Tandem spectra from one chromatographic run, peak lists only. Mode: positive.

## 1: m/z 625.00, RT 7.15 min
> 441.373, 100
> 423.362, 100
> 286.253, 43
> 254.191, 33
> 442.376, 31
> 599.394, 31
> 424.365, 29
> 284.237, 25
> 256.264, 24
> 268.206, 22
> 252.174, 21
> 353.072, 20
> 240.175, 18
> 266.190, 18

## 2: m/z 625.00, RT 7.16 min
> 423.362, 100
> 441.373, 96
> 286.253, 64
> 254.191, 56
> 284.238, 34
> 268.206, 33
> 599.394, 32
> 252.175, 30
> 442.376, 29
> 424.365, 29
> 266.191, 26
> 256.264, 24
> 272.237, 24
> 298.253, 22

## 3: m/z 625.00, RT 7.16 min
> 441.373, 100
> 423.362, 100
> 254.191, 100
> 286.253, 93
> 268.206, 56
> 284.237, 50
> 252.175, 39
> 272.238, 38
> 298.252, 38
> 599.394, 37
> 266.191, 37
> 270.221, 36
> 280.205, 34
> 442.376, 30

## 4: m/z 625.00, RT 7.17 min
> 254.191, 100
> 286.253, 87
> 268.206, 63
> 423.362, 60
> 441.373, 57
> 284.238, 54
> 272.240, 45
> 298.253, 41
> 270.222, 34
> 280.207, 34
> 282.221, 33
> 266.191, 32
> 252.175, 32
> 250.159, 22

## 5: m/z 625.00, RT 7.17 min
> 254.191, 100
> 286.253, 94
> 268.206, 72
> 272.246, 70
> 284.238, 63
> 298.253, 51
> 423.362, 39
> 441.372, 37
> 280.206, 37
> 282.222, 37
> 270.222, 37
> 266.191, 34
> 573.231, 32
> 100.076, 31

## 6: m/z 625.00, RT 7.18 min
> 286.253, 100
> 254.191, 89
> 268.206, 81
> 272.252, 78
> 284.237, 65
> 298.253, 58
> 100.076, 54
> 573.232, 44
> 282.222, 40
> 236.144, 39
> 270.222, 37
> 280.207, 37
> 266.191, 37
> 252.175, 29

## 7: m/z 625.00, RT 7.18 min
> 286.253, 100
> 272.251, 98
> 268.206, 78
> 254.191, 71
> 284.237, 66
> 100.076, 63
> 489.305, 60
> 298.253, 54
> 236.144, 43
> 573.232, 42
> 270.222, 39
> 280.206, 39
> 282.222, 38
> 266.191, 38

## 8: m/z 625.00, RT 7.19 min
> 489.305, 100
> 286.253, 95
> 272.250, 78
> 214.253, 71
> 268.206, 63
> 254.191, 57
> 284.237, 55
> 298.253, 47
> 100.076, 46
> 559.252, 44
> 266.191, 35
> 236.144, 35
> 282.222, 32
> 280.206, 31

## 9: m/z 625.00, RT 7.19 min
> 489.304, 100
> 214.253, 96
> 286.253, 74
> 559.251, 49
> 272.247, 46
> 268.206, 43
> 284.237, 37
> 254.191, 37
> 298.254, 33
> 266.191, 28
> 490.308, 26
> 100.076, 24
> 280.206, 22
> 270.221, 22

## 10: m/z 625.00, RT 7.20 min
> 214.253, 100
> 489.304, 65
> 286.253, 54
> 559.252, 38
> 268.206, 28
> 254.191, 27
> 284.237, 26
> 272.244, 26
> 298.253, 24
> 266.191, 24
> 490.309, 17
> 270.222, 15
> 280.206, 15
> 215.257, 14

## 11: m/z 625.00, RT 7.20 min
> 214.253, 100
> 286.253, 57
> 489.305, 49
> 559.252, 29
> 254.191, 28
> 284.238, 26
> 298.253, 25
> 266.191, 24
> 268.206, 23
> 272.240, 20
> 215.257, 16
> 270.222, 15
> 280.206, 14
> 331.153, 14

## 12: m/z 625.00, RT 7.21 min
> 214.253, 100
> 286.253, 71
> 254.191, 39
> 298.253, 39
> 489.304, 38
> 266.191, 31
> 284.237, 29
> 268.206, 24
> 272.239, 23
> 559.252, 22
> 423.362, 21
> 270.222, 19
> 280.207, 19
> 256.205, 17

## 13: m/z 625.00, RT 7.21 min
> 286.253, 100
> 214.254, 94
> 423.362, 68
> 254.191, 68
> 298.253, 65
> 441.373, 56
> 266.191, 43
> 284.238, 41
> 513.267, 38
> 272.239, 34
> 268.206, 31
> 599.394, 29
> 270.222, 29
> 256.206, 27

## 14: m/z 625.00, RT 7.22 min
> 423.362, 100
> 286.253, 93
> 441.373, 93
> 254.191, 79
> 298.253, 68
> 599.394, 50
> 513.268, 49
> 214.253, 46
> 284.238, 40
> 266.191, 35
> 268.206, 30
> 424.366, 30
> 280.206, 29
> 256.206, 28

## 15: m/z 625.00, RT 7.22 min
> 441.373, 100
> 423.362, 92
> 254.191, 53
> 599.394, 51
> 286.253, 47
> 298.253, 35
> 442.376, 32
> 424.365, 27
> 513.267, 26
> 617.405, 21
> 284.237, 20
> 600.398, 19
> 266.190, 18
> 280.206, 18

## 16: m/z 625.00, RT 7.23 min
> 441.373, 100
> 423.362, 83
> 599.394, 49
> 442.376, 31
> 254.191, 28
> 424.365, 25
> 286.253, 21
> 617.405, 20
> 600.398, 18
> 298.254, 15
> 405.352, 13
> 581.383, 11
> 284.238, 10
> 268.207, 10

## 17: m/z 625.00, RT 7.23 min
> 441.373, 100
> 423.362, 79
> 599.394, 48
> 442.376, 31
> 424.366, 25
> 617.405, 20
> 600.398, 18
> 254.191, 17
> 405.352, 12
> 286.253, 12
> 581.384, 10
> 605.441, 8
> 203.180, 8
> 618.409, 8

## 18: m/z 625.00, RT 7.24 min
> 441.373, 100
> 423.363, 81
> 599.395, 49
> 442.377, 32
> 424.366, 25
> 617.405, 20
> 600.398, 18
> 405.352, 13
> 254.191, 12
> 581.384, 10
> 203.180, 9
> 286.254, 9
> 605.442, 8
> 618.409, 8

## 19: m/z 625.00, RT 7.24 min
> 441.373, 100
> 423.362, 82
> 599.394, 49
> 442.376, 34
> 424.366, 26
> 617.405, 21
> 600.398, 19
> 405.352, 14
> 254.191, 12
> 581.383, 10
> 203.179, 9
> 605.441, 9
> 618.409, 8
> 286.253, 8

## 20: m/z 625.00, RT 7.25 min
> 441.373, 100
> 423.363, 81
> 599.395, 47
> 442.376, 32
> 424.366, 25
> 617.405, 21
> 600.398, 18
> 405.352, 14
> 254.191, 12
> 581.384, 10
> 203.180, 8
> 605.442, 8
> 286.253, 8
> 618.409, 8

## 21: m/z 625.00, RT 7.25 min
> 441.373, 100
> 423.362, 82
> 599.394, 48
> 442.376, 33
> 424.366, 25
> 617.404, 20
> 600.398, 18
> 254.191, 16
> 405.352, 15
> 581.383, 10
> 286.253, 9
> 203.180, 8
> 605.441, 8
> 618.408, 7

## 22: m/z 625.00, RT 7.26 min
> 441.373, 100
> 423.362, 78
> 599.394, 47
> 442.376, 31
> 424.366, 24
> 254.191, 23
> 617.405, 21
> 600.398, 17
> 405.352, 16
> 236.144, 11
> 286.253, 11
> 581.384, 10
> 203.180, 8
> 605.441, 8

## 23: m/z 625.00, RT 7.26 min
> 441.373, 100
> 423.362, 81
> 599.394, 47
> 254.191, 34
> 442.376, 30
> 424.366, 24
> 617.404, 20
> 405.352, 19
> 236.144, 19
> 600.398, 17
> 286.253, 15
> 581.384, 10
> 298.253, 9
> 203.180, 9

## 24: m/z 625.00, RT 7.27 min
> 441.373, 100
> 423.362, 84
> 254.191, 54
> 599.394, 48
> 236.144, 37
> 442.376, 31
> 286.253, 28
> 424.366, 26
> 405.352, 24
> 617.405, 21
> 600.398, 18
> 298.253, 17
> 603.278, 16
> 266.191, 16

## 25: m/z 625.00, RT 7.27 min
> 441.373, 100
> 423.362, 87
> 254.191, 83
> 236.144, 70
> 286.253, 54
> 599.395, 49
> 266.191, 36
> 485.287, 36
> 298.253, 32
> 442.376, 31
> 268.207, 30
> 221.120, 29
> 284.238, 27
> 424.365, 27

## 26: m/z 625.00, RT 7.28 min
> 254.191, 100
> 236.143, 89
> 286.253, 85
> 485.287, 80
> 441.372, 66
> 266.190, 61
> 423.361, 61
> 298.253, 55
> 268.206, 43
> 284.237, 40
> 221.120, 39
> 280.206, 32
> 599.393, 30
> 511.158, 30

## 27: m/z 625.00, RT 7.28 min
> 286.253, 100
> 485.287, 95
> 254.191, 86
> 236.144, 78
> 298.253, 70
> 266.191, 67
> 268.206, 53
> 284.237, 47
> 423.362, 39
> 441.373, 37
> 511.158, 36
> 221.120, 35
> 431.262, 35
> 270.221, 35

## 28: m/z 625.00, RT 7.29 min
> 286.253, 100
> 298.253, 79
> 254.191, 73
> 485.287, 72
> 266.191, 68
> 495.127, 52
> 236.144, 50
> 268.206, 49
> 284.237, 46
> 431.262, 37
> 270.222, 36
> 511.158, 34
> 280.207, 34
> 282.222, 33

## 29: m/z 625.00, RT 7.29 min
> 286.253, 100
> 298.253, 84
> 254.191, 63
> 495.126, 61
> 266.191, 53
> 284.238, 41
> 485.288, 40
> 268.206, 39
> 431.262, 39
> 505.334, 34
> 270.222, 31
> 236.144, 30
> 280.207, 30
> 282.222, 28

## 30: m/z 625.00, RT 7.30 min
> 286.253, 100
> 298.253, 83
> 495.126, 63
> 254.191, 55
> 266.191, 49
> 505.334, 44
> 431.260, 42
> 268.206, 38
> 284.237, 37
> 270.221, 32
> 282.222, 28
> 280.207, 27
> 180.139, 26
> 511.158, 24

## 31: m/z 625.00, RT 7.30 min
> 286.253, 100
> 298.253, 80
> 505.334, 53
> 495.126, 51
> 254.191, 50
> 431.261, 46
> 266.191, 44
> 284.237, 37
> 268.207, 36
> 270.222, 30
> 280.206, 26
> 282.222, 25
> 180.139, 23
> 272.238, 22

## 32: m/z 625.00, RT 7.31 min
> 286.253, 100
> 298.253, 69
> 505.334, 60
> 431.261, 52
> 254.191, 42
> 266.191, 40
> 284.237, 33
> 268.206, 33
> 495.126, 31
> 270.222, 29
> 282.222, 24
> 280.206, 24
> 272.237, 20
> 287.256, 19

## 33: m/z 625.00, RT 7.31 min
> 286.253, 100
> 505.334, 72
> 298.253, 67
> 431.262, 57
> 266.191, 39
> 254.191, 38
> 268.206, 35
> 284.237, 34
> 270.222, 29
> 280.206, 28
> 282.221, 26
> 287.257, 21
> 272.238, 20
> 300.268, 19

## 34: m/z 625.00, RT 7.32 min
> 286.253, 100
> 505.335, 88
> 298.253, 63
> 431.262, 63
> 268.206, 41
> 266.191, 41
> 424.174, 39
> 284.238, 38
> 254.191, 35
> 280.207, 30
> 270.222, 29
> 282.222, 26
> 262.177, 24
> 300.269, 22

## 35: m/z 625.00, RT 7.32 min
> 505.335, 100
> 286.253, 95
> 424.173, 66
> 298.253, 64
> 431.261, 61
> 268.206, 42
> 266.191, 39
> 284.237, 38
> 254.191, 34
> 280.206, 32
> 270.222, 30
> 262.177, 30
> 282.222, 27
> 121.029, 26

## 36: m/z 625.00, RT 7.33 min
> 505.334, 100
> 286.253, 79
> 424.173, 76
> 298.253, 60
> 431.261, 52
> 268.206, 40
> 266.190, 34
> 284.237, 31
> 300.269, 31
> 280.207, 31
> 121.029, 29
> 270.222, 27
> 259.097, 25
> 254.190, 25

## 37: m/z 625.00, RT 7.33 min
> 505.334, 100
> 286.253, 69
> 424.173, 62
> 298.253, 53
> 431.261, 46
> 300.268, 42
> 268.206, 40
> 266.191, 31
> 284.238, 28
> 270.221, 28
> 121.029, 26
> 280.206, 25
> 256.206, 24
> 506.338, 24

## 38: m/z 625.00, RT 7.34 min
> 505.335, 100
> 286.253, 56
> 300.269, 54
> 298.254, 49
> 424.173, 41
> 268.207, 39
> 431.261, 36
> 266.191, 27
> 270.222, 25
> 439.241, 25
> 506.338, 24
> 280.206, 23
> 256.206, 23
> 284.238, 22

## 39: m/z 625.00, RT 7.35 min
> 505.334, 100
> 300.269, 52
> 286.253, 46
> 298.253, 38
> 439.356, 34
> 268.206, 32
> 256.206, 24
> 431.261, 24
> 506.338, 23
> 266.191, 23
> 270.222, 23
> 254.191, 20
> 284.237, 18
> 439.241, 18

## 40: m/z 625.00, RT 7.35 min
> 505.335, 100
> 286.253, 45
> 439.357, 42
> 300.268, 41
> 298.253, 33
> 268.206, 30
> 511.158, 26
> 506.338, 24
> 256.206, 24
> 270.221, 22
> 266.191, 21
> 254.191, 20
> 353.072, 19
> 431.262, 18

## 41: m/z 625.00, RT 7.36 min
> 505.335, 100
> 511.158, 51
> 286.253, 43
> 439.357, 36
> 298.253, 31
> 300.268, 31
> 268.206, 27
> 506.339, 24
> 266.191, 22
> 254.191, 21
> 270.222, 20
> 256.206, 20
> 280.206, 16
> 284.237, 16

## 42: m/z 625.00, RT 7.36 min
> 505.334, 100
> 511.157, 86
> 286.253, 42
> 298.253, 29
> 300.269, 28
> 268.206, 26
> 439.357, 26
> 506.338, 24
> 266.191, 22
> 512.161, 21
> 254.191, 20
> 265.108, 19
> 270.222, 18
> 207.066, 17

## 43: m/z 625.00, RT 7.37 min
> 511.157, 100
> 505.335, 97
> 286.253, 40
> 298.253, 26
> 300.269, 26
> 512.161, 25
> 268.206, 24
> 506.338, 23
> 266.191, 21
> 265.107, 21
> 207.066, 19
> 254.191, 17
> 149.024, 17
> 270.221, 15

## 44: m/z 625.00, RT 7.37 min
> 511.158, 100
> 505.335, 98
> 286.253, 38
> 300.269, 29
> 268.207, 26
> 298.253, 25
> 512.161, 25
> 506.338, 23
> 266.191, 21
> 265.107, 19
> 207.065, 19
> 149.024, 16
> 270.222, 16
> 254.191, 15

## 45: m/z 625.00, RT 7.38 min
> 505.334, 100
> 511.157, 84
> 286.253, 41
> 300.269, 31
> 268.206, 27
> 298.253, 26
> 506.338, 24
> 512.161, 21
> 266.191, 20
> 207.066, 17
> 284.237, 17
> 280.206, 16
> 265.108, 16
> 270.221, 15

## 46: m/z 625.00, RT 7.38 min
> 505.334, 100
> 511.158, 58
> 286.253, 41
> 268.206, 28
> 300.269, 28
> 298.253, 27
> 222.128, 24
> 506.338, 23
> 266.191, 18
> 280.206, 17
> 270.222, 17
> 284.237, 17
> 250.159, 15
> 254.191, 14

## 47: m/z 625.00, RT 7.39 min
> 505.334, 100
> 286.253, 45
> 511.157, 39
> 222.128, 39
> 298.253, 29
> 268.206, 29
> 506.338, 25
> 300.268, 23
> 280.206, 20
> 284.237, 19
> 270.221, 18
> 266.190, 16
> 250.158, 15
> 254.191, 15

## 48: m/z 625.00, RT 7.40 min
> 505.335, 100
> 222.128, 59
> 286.253, 45
> 511.157, 34
> 298.253, 31
> 423.362, 29
> 268.206, 29
> 441.372, 26
> 506.338, 24
> 280.206, 22
> 270.222, 22
> 300.269, 20
> 284.237, 19
> 266.191, 17

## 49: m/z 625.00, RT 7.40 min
> 505.334, 100
> 222.128, 83
> 441.372, 55
> 423.362, 55
> 286.253, 50
> 511.157, 50
> 298.253, 34
> 268.206, 34
> 280.206, 24
> 270.222, 23
> 506.337, 23
> 284.237, 23
> 599.393, 22
> 386.230, 21

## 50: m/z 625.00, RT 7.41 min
> 222.128, 100
> 505.334, 94
> 441.372, 82
> 423.362, 81
> 511.157, 78
> 286.253, 51
> 268.206, 36
> 298.253, 35
> 599.393, 33
> 280.206, 26
> 442.375, 25
> 424.365, 24
> 284.237, 22
> 506.338, 22

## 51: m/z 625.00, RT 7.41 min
> 511.157, 100
> 222.128, 91
> 441.372, 81
> 423.362, 77
> 505.334, 77
> 286.253, 46
> 268.206, 33
> 298.253, 33
> 599.394, 32
> 442.376, 25
> 512.161, 24
> 424.366, 23
> 280.206, 22
> 284.237, 21

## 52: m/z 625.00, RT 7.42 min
> 511.157, 100
> 222.128, 68
> 441.372, 60
> 423.362, 56
> 505.334, 53
> 286.253, 37
> 298.253, 27
> 512.161, 26
> 268.206, 25
> 599.394, 24
> 425.377, 23
> 300.269, 21
> 407.367, 20
> 207.065, 19

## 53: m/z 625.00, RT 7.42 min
> 511.157, 100
> 222.128, 48
> 441.372, 41
> 407.367, 40
> 505.334, 39
> 423.362, 37
> 425.377, 33
> 286.253, 32
> 512.160, 25
> 298.253, 25
> 300.268, 23
> 268.206, 22
> 207.065, 18
> 266.190, 18

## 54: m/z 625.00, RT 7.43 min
> 511.157, 100
> 407.367, 59
> 425.377, 40
> 222.128, 30
> 286.253, 28
> 505.334, 27
> 441.372, 26
> 423.362, 25
> 512.161, 24
> 300.269, 24
> 298.253, 21
> 268.206, 20
> 207.066, 20
> 408.370, 17

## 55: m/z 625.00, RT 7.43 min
> 511.157, 100
> 407.367, 77
> 425.377, 47
> 286.253, 27
> 512.161, 25
> 300.269, 24
> 408.371, 24
> 203.179, 22
> 207.065, 22
> 505.334, 22
> 298.253, 20
> 217.195, 19
> 222.127, 19
> 149.024, 19

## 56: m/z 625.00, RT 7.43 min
> 511.157, 100
> 407.367, 96
> 425.377, 56
> 286.253, 31
> 408.370, 30
> 203.180, 28
> 512.160, 24
> 300.269, 24
> 217.195, 23
> 109.101, 23
> 207.065, 23
> 298.253, 21
> 256.207, 21
> 95.086, 21

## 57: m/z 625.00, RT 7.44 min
> 407.367, 100
> 511.157, 78
> 425.378, 59
> 286.253, 33
> 408.371, 30
> 203.179, 26
> 256.207, 23
> 109.101, 23
> 298.254, 23
> 95.086, 22
> 217.195, 22
> 189.164, 21
> 300.268, 21
> 121.101, 20

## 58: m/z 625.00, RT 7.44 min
> 407.367, 100
> 511.158, 72
> 425.378, 63
> 286.253, 36
> 408.370, 30
> 298.254, 27
> 252.175, 27
> 203.179, 26
> 256.207, 24
> 109.101, 23
> 217.195, 22
> 189.164, 22
> 268.206, 20
> 95.086, 20

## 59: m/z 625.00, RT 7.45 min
> 407.367, 100
> 511.158, 80
> 425.378, 71
> 252.175, 50
> 286.253, 45
> 298.253, 32
> 408.370, 30
> 268.206, 26
> 256.206, 26
> 203.180, 25
> 300.269, 24
> 353.072, 23
> 217.195, 23
> 109.101, 22

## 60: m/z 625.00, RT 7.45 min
> 407.367, 100
> 511.158, 90
> 252.175, 84
> 425.378, 81
> 286.253, 54
> 222.128, 40
> 298.253, 40
> 268.206, 37
> 300.269, 33
> 408.371, 30
> 270.222, 30
> 284.238, 30
> 266.191, 29
> 280.206, 28

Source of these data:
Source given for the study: cover crops
Material: root exudate
Method: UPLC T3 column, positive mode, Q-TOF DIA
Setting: hydroponic
Project: CoverCrop RootExudates LCMS/MS DIA
